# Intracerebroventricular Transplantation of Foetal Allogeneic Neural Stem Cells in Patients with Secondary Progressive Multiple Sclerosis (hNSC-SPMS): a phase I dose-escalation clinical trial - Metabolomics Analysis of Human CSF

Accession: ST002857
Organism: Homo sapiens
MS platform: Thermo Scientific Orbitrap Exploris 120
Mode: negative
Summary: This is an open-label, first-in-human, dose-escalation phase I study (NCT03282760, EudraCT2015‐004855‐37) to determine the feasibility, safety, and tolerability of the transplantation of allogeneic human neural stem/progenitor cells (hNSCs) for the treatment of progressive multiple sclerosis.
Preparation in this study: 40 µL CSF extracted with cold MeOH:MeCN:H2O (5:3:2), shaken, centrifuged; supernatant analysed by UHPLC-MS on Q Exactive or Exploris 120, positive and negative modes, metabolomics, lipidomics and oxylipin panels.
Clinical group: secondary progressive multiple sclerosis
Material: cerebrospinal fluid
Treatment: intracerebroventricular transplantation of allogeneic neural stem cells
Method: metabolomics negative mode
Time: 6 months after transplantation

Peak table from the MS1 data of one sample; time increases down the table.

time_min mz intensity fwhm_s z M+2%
2.84 201.957 1.4e5 2 - -
2.84 823.115 1.1e5 1 - -
2.84 642.126 4.2e5 2 1 -
2.84 537.078 2.8e5 2 1 -
2.84 92.022 2.8e5 1 - -
2.84 739.103 2.2e5 1 - -
2.84 147.959 1.4e5 2 - -
2.85 805.104 3.1e5 6 - -
2.85 663.105 2.2e5 2 - -
2.85 299.099 4.9e5 4 - -
2.85 723.107 2.9e5 2 - -
2.86 567.088 1.3e6 1 1 -
2.86 317.072 1.2e6 1 - -
2.86 227.022 7.3e5 1 - -
2.86 431.033 5.9e5 2 - -
2.86 857.093 5.2e5 3 1 74
2.86 300.026 4.7e5 3 - -
2.86 275.054 4.6e5 4 - -
2.86 571.513 4.4e5 2 - -
2.86 299.081 4.4e5 1 - -
2.86 74.990 4.3e5 2 - -
2.86 225.008 3.7e5 1 - -
2.86 150.009 3.1e5 1 - -
2.86 103.040 2.7e5 5 - -
2.86 321.063 2.0e5 1 - -
2.86 135.971 1.9e5 4 - -
2.86 225.062 1.1e6 2 - -
2.86 359.084 8.3e5 2 - -
2.86 285.065 7.8e5 2 - -
2.86 93.001 6.0e5 2 - -
2.86 931.130 4.2e5 3 - -
2.86 127.001 3.7e5 4 - -
2.86 88.004 3.4e5 5 - -
2.86 236.096 3.1e5 6 - -
2.86 301.023 3.0e5 4 - -
2.86 733.065 3.0e5 6 - -
2.86 293.179 2.0e5 3 - -
2.87 703.341 1.0e6 1 - -
2.87 511.115 8.7e5 2 - -
2.87 126.965 8.4e5 12 - -
2.87 930.133 4.0e5 3 - -
2.87 597.081 3.5e5 4 - -
2.87 118.918 2.2e5 5 - -
2.87 132.868 1.2e6 3 - -
2.87 671.154 8.4e5 1 - -
2.87 672.155 6.1e5 1 - -
2.87 99.926 5.1e5 3 - -
2.87 551.148 4.7e5 2 - -
2.87 136.863 2.5e5 4 - -
2.87 101.024 2.1e5 4 - -
2.87 125.900 1.9e5 8 - -
2.87 504.122 1.0e6 1 - -
2.88 932.131 3.2e5 2 - -
2.88 312.172 2.5e5 10 - -
2.88 672.100 2.1e5 2 - -
2.88 587.339 4.9e5 2 - -
2.88 155.002 3.6e5 4 - -
2.88 804.106 3.5e5 5 - -
2.88 445.239 3.4e5 1 - -
2.88 677.549 2.0e5 4 - -
2.88 673.097 1.7e5 2 - -
2.88 312.099 1.6e5 5 - -
2.89 731.067 4.7e5 2 1 -
2.89 594.376 2.5e5 1 - -
2.89 254.221 1.6e5 1 - -
2.89 285.083 1.5e5 4 - -
2.89 806.104 1.4e5 3 - -
2.89 314.082 4.4e5 4 - -
2.89 597.368 1.2e5 2 - -
2.89 128.035 1.0e5 5 - -
2.90 449.258 5.5e5 2 - -
2.90 701.503 3.3e5 1 1 -
2.90 163.040 1.8e5 2 - -
2.90 227.202 1.5e5 3 - -
2.90 368.254 1.4e5 2 - -
2.90 677.449 1.1e5 1 - -
2.90 432.032 1.0e5 2 - -
2.90 187.061 6.7e4 2 - -
2.90 473.385 1.1e6 2 1 -
2.90 627.520 8.5e5 1 1 -
2.90 283.264 8.4e5 3 1 -
2.90 701.521 7.8e5 2 1 -
2.90 533.352 7.7e5 3 1 -
2.90 253.217 5.9e5 3 - -
2.90 407.266 5.8e5 2 - -
2.90 803.106 5.0e5 11 - -
2.90 613.542 4.7e5 2 1 -
2.90 427.200 4.2e5 2 - -
2.90 845.616 4.2e5 3 1 19
2.90 701.594 3.8e5 2 1 -
2.90 803.662 3.2e5 1 1 -
2.90 583.495 2.7e5 2 1 -
2.90 612.386 1.5e5 2 - -
2.90 641.573 1.4e5 2 - -
2.90 898.153 1.4e5 3 - -
2.90 340.204 1.2e5 2 - -
2.90 469.283 1.0e5 4 - -
2.90 115.040 1.0e5 4 - -
2.90 744.554 9.6e4 3 - -
2.91 585.510 4.5e5 2 1 -
2.91 617.482 3.1e5 3 1 -
2.91 551.362 2.1e5 2 - -
2.91 121.030 1.5e5 3 - -
2.91 329.288 1.1e5 6 - -
2.91 701.539 1.0e5 1 - -
2.91 875.144 1.0e5 2 - -
2.91 405.286 1.0e5 2 - -
2.91 655.534 1.0e5 1 - -
2.91 609.510 5.8e5 1 - -
2.91 593.373 5.3e5 3 - -
2.91 537.078 3.9e5 2 - -
2.91 465.307 2.8e5 2 - -
2.91 611.329 2.2e5 2 - -
2.91 557.479 1.8e5 2 - -
2.91 450.261 1.5e5 2 - -
2.91 579.070 1.2e5 1 - -
2.91 242.176 7.3e4 2 - -
2.91 239.077 8.4e5 8 - -
2.91 519.391 5.8e5 4 - -
2.91 613.076 3.6e5 2 1 -
2.91 611.383 3.2e5 3 - -
2.91 449.294 1.7e5 5 - -
2.91 240.077 1.4e5 2 - -
2.91 281.249 1.2e5 3 - -
2.91 298.156 1.2e5 6 - -
2.91 159.942 1.0e5 2 - -
2.91 792.575 1.0e5 4 - -
2.91 536.406 8.1e4 2 - -
2.92 748.147 9.5e5 1 1 41
2.92 371.066 8.7e5 2 1 20
2.92 443.242 6.2e5 2 1 -
2.92 134.865 5.2e5 8 - -
2.92 715.610 2.6e5 1 - -
2.92 956.151 2.1e5 2 1 75
2.92 161.046 2.1e5 9 - -
2.92 569.329 1.6e5 3 - -
2.92 876.505 1.6e5 3 - -
2.92 470.261 1.4e5 2 - -
2.92 418.344 1.4e5 2 - -
2.92 171.103 1.3e5 3 - -
2.92 526.109 1.3e5 2 - -
2.92 443.260 1.1e5 2 - -
2.92 597.510 1.1e5 2 - -
2.92 678.553 1.1e5 1 - -
2.92 74.991 9.2e4 3 - -
2.92 226.028 6.5e4 3 - -
2.92 136.892 6.4e5 6 - -
2.92 929.133 5.5e5 4 1 99
2.92 868.607 3.0e5 5 - -
2.92 572.515 2.4e5 1 - -
2.92 536.381 2.3e5 4 - -
2.92 647.110 1.9e5 1 - -
2.92 160.937 1.5e5 5 - -
2.92 589.336 1.5e5 4 - -
2.92 377.290 1.5e5 14 - -
2.92 794.547 1.5e5 5 - -
2.92 830.591 1.3e5 4 - -
2.92 327.254 1.3e5 1 - -
2.92 277.184 1.1e5 7 - -
2.92 854.591 9.8e4 3 - -
2.92 803.087 9.3e4 1 - -
2.92 134.047 9.2e4 6 - -
2.92 653.459 9.1e4 3 - -
2.92 639.128 8.9e4 4 - -
2.92 525.132 7.9e4 3 - -
2.92 614.359 7.6e4 3 - -
2.92 133.992 6.9e4 5 - -
2.92 337.205 6.6e4 2 - -
2.93 275.054 3.7e5 3 - -
2.93 135.895 2.6e5 4 - -
2.93 392.309 2.3e5 7 - -
2.93 87.009 1.9e5 8 - -
2.93 277.051 1.4e5 2 - -
2.93 419.152 1.2e5 3 - -
2.93 881.083 1.2e5 3 - -
2.93 393.296 8.9e4 5 - -
2.93 465.110 8.2e4 4 - -
2.93 502.087 7.9e4 3 - -
2.93 425.185 7.9e4 5 - -
2.93 173.046 6.8e4 6 - -
2.93 516.391 6.6e4 5 - -
2.93 391.315 6.0e5 7 - -
2.93 134.866 3.6e5 20 - -
2.93 94.981 1.4e5 8 - -
2.93 663.105 1.3e5 3 - -
2.93 820.601 8.2e4 6 - -
2.93 199.007 6.7e4 4 - -
2.94 68.996 3.6e5 24 - -
2.94 136.863 2.2e5 2 - -
2.94 255.088 7.8e4 6 - -
2.94 343.171 7.4e4 6 - -
2.94 119.933 6.9e4 6 - -
2.94 137.892 6.8e4 4 - -
2.94 838.161 1.8e5 3 1 53
2.94 403.325 1.2e5 3 - -
2.94 507.031 6.3e4 2 - -
2.95 141.017 1.0e6 7 - -
2.95 595.102 4.2e5 2 1 -
2.95 731.067 3.5e5 2 - -
2.95 82.954 2.1e5 5 - -
2.95 655.123 1.6e5 1 - -
2.95 132.900 1.5e5 2 - -
2.95 884.112 1.4e5 2 - -
2.95 723.107 1.3e5 2 1 -
2.95 734.064 7.3e4 1 - -
2.95 665.103 7.1e4 3 - -
2.95 143.991 7.0e4 2 - -
2.95 599.078 6.8e4 2 - -
2.95 685.115 1.1e6 3 1 35
2.95 811.142 7.0e5 3 1 87
2.95 857.093 4.0e5 2 1 85
2.95 821.117 3.4e5 2 1 76
2.95 732.067 2.6e5 2 - -
2.95 869.611 1.2e5 15 - -
2.95 632.078 9.0e4 1 1 -
2.95 877.509 7.9e4 6 - -
2.95 222.125 7.1e4 5 - -
2.95 726.105 7.0e4 1 1 -
2.95 775.165 6.5e4 2 - -
2.95 903.524 6.5e4 4 - -
2.95 893.101 6.0e4 2 - -
2.96 511.108 7.8e5 1 1 59
2.96 535.153 4.3e5 1 1 24
2.96 248.080 3.4e5 20 - -
2.96 538.127 1.4e5 1 - -
2.96 425.071 1.3e5 4 - -
2.96 349.055 8.5e4 11 - -
2.96 886.111 8.2e4 1 - -
2.96 80.002 6.9e4 4 - -
2.96 225.008 9.9e4 4 - -
2.96 649.107 6.7e4 4 - -
2.96 376.297 9.6e5 7 1 -
2.96 132.868 7.9e5 5 - -
2.96 417.341 3.7e5 9 - -
2.96 485.271 7.2e4 2 - -
2.97 367.269 7.6e4 6 - -
2.97 708.077 6.8e4 1 - -
2.97 365.088 6.6e4 3 - -
2.97 375.042 2.4e5 2 1 -
2.97 374.044 2.3e5 4 - -
2.97 519.104 1.1e5 4 - -
2.97 449.061 1.0e5 4 - -
2.97 301.023 6.9e4 5 - -
2.98 445.085 3.0e5 2 1 -
2.98 149.010 3.0e5 3 - -
2.98 389.076 2.4e5 2 - -
2.98 748.146 2.2e5 2 - -
2.98 654.144 1.2e5 5 - -
2.98 902.521 1.1e5 5 - -
2.98 463.096 8.9e4 1 - -
2.98 371.066 6.9e5 2 1 -
2.98 723.125 4.2e5 2 - -
2.98 93.021 1.3e5 2 - -
2.98 507.085 8.9e4 2 - -
2.98 140.986 7.4e4 5 - -
2.98 821.566 7.1e4 2 - -
2.98 110.976 6.5e4 4 - -
2.98 71.014 6.3e4 5 - -
2.99 209.013 2.2e5 2 - -
2.99 954.123 1.6e5 6 - -
2.99 248.582 8.6e4 6 - -
2.99 734.175 7.2e4 5 - -
2.99 92.928 6.7e4 3 - -
2.99 415.307 1.1e6 3 1 6
2.99 126.905 5.8e5 3 - -
2.99 391.262 3.9e5 3 1 34
2.99 136.863 2.1e5 4 - -
2.99 401.291 2.1e5 3 1 -
2.99 774.205 1.2e5 3 - -
2.99 431.069 1.1e5 3 - -
2.99 387.097 9.1e4 7 - -
2.99 645.130 8.7e4 5 1 -
2.99 810.163 8.7e4 2 1 -
3.00 126.965 6.4e5 11 - -
3.00 267.233 4.8e5 2 1 -
3.00 99.926 2.5e5 5 - -
3.00 653.144 1.7e5 5 - -
3.00 809.162 9.7e4 3 - -
3.00 801.108 4.6e5 4 1 -
3.00 726.178 3.2e5 4 - -
3.00 727.179 2.6e5 2 1 -
3.00 431.033 1.9e5 2 1 -
3.00 953.123 1.9e5 6 - -
3.00 956.121 1.0e5 3 1 -
3.00 805.579 8.6e4 4 - -
3.00 653.089 8.2e4 4 - -
3.00 118.970 7.3e4 6 - -
3.00 655.142 7.0e4 2 - -
3.00 157.087 6.4e4 5 - -
3.00 65.015 7.8e5 1 - -
3.00 305.197 2.8e5 7 - -
3.00 773.204 1.5e5 4 - -
3.00 795.147 8.8e4 2 1 -
3.01 403.307 4.8e5 2 1 -
3.01 379.262 2.2e5 1 - -
3.01 116.972 1.3e5 7 - -
3.01 631.079 9.2e4 2 - -
3.01 357.014 8.7e4 2 - -
3.01 869.163 7.6e4 4 - -
3.01 885.111 6.5e4 2 - -
3.01 857.093 4.0e5 2 1 81
3.01 824.115 9.9e4 1 - -
3.01 535.413 6.0e4 2 - -
3.02 309.174 1.2e5 6 - -
3.02 709.074 6.4e4 1 - -
3.03 701.165 1.4e5 2 - -
3.03 241.072 7.3e4 1 - -
3.03 725.126 2.1e5 2 - -
3.03 453.037 1.8e5 2 - -
3.03 604.087 1.6e5 2 1 -
3.03 696.149 1.2e5 2 - -
3.04 509.065 5.8e5 2 1 24
3.04 567.088 4.2e5 2 1 32
3.04 539.093 4.0e5 2 1 44
3.04 727.075 2.5e5 2 1 -
3.04 135.043 1.3e5 3 - -
3.04 702.165 1.2e5 2 - -
3.04 564.089 8.6e4 1 - -
3.04 304.964 2.5e5 2 - -
3.04 599.060 1.8e5 2 1 -
3.04 656.069 1.5e5 2 - -
3.04 147.959 1.4e5 10 - -
3.04 699.148 1.1e5 2 - -
3.04 753.124 7.5e4 3 - -
3.05 724.108 9.9e5 3 - -
3.05 726.105 6.3e5 3 - -
3.05 603.086 3.7e5 2 - -
3.05 745.117 2.8e5 1 - -
3.05 746.118 2.5e5 1 1 -
3.05 805.067 1.7e5 3 1 58
3.05 955.122 1.4e5 2 - -
3.05 579.042 9.0e4 2 - -
3.05 601.077 7.7e4 2 - -
3.05 932.131 9.4e4 1 - -
3.05 787.145 9.2e4 1 - -
3.05 113.989 7.5e4 4 - -
3.05 806.135 9.8e5 2 1 58
3.05 821.117 3.9e5 2 - -
3.05 822.117 3.6e5 2 1 -
3.05 838.161 2.8e5 3 1 -
3.05 868.607 2.2e5 5 - -
3.05 661.125 2.1e5 1 - -
3.05 663.122 1.9e5 1 - -
3.05 655.068 1.5e5 4 - -
3.05 93.021 1.5e5 6 - -
3.05 713.110 1.1e5 2 - -
3.05 654.089 1.1e5 2 - -
3.05 917.060 1.1e5 3 - -
3.05 786.145 1.1e5 4 - -
3.05 261.985 8.9e4 15 - -
3.05 315.058 8.4e4 1 - -
3.06 811.142 1.1e6 3 1 78
3.06 881.083 1.9e5 2 1 61
3.06 66.010 1.2e5 5 - -
3.06 734.095 1.1e5 2 - -
3.06 822.166 1.1e5 2 1 -
3.06 871.166 8.9e4 6 - -
3.06 920.059 6.8e4 2 - -
3.06 757.155 6.5e4 1 - -
3.06 707.076 3.5e5 2 1 62
3.06 160.937 1.6e5 4 - -
3.06 775.165 1.0e5 2 1 -
3.06 240.077 8.9e4 6 - -
3.06 524.134 8.6e4 5 - -
3.06 711.072 8.4e4 2 - -
3.06 703.117 8.1e4 3 - -
3.06 367.270 6.4e4 1 - -
3.06 194.906 6.0e4 11 - -
3.07 750.127 3.3e5 3 1 46
3.07 99.926 2.3e5 2 - -
3.07 581.050 1.5e5 2 - -
3.07 759.171 1.2e5 2 1 70
3.07 725.105 1.2e6 3 - -
3.07 669.121 1.2e6 3 1 40
3.07 132.868 7.9e5 12 - -
3.07 795.147 4.3e5 2 1 82
3.07 727.103 4.0e5 3 1 -
3.07 579.070 3.2e5 2 1 40
3.07 431.033 2.1e5 2 1 -
3.07 799.143 1.6e5 2 1 -
3.07 840.160 1.3e5 2 1 -
3.07 520.394 1.1e5 5 - -
3.07 377.299 9.7e4 7 - -
3.07 465.144 8.6e4 1 - -
3.07 266.151 7.3e4 11 - -
3.08 136.863 2.1e5 5 - -
3.08 299.081 8.6e4 11 - -
3.08 965.196 8.3e4 5 - -
3.08 118.970 6.2e4 11 - -
3.08 667.141 6.0e4 2 - -
3.08 221.121 6.2e5 12 - -
3.08 155.002 5.3e5 12 - -
3.08 403.325 8.3e4 3 - -
3.08 535.413 8.0e4 2 - -
3.08 372.294 7.3e4 5 - -
3.09 523.062 2.4e5 1 1 -
3.09 171.103 1.0e5 5 - -
3.09 171.139 6.0e4 10 - -
3.09 141.017 9.3e5 4 - -
3.09 391.315 6.1e5 6 - -
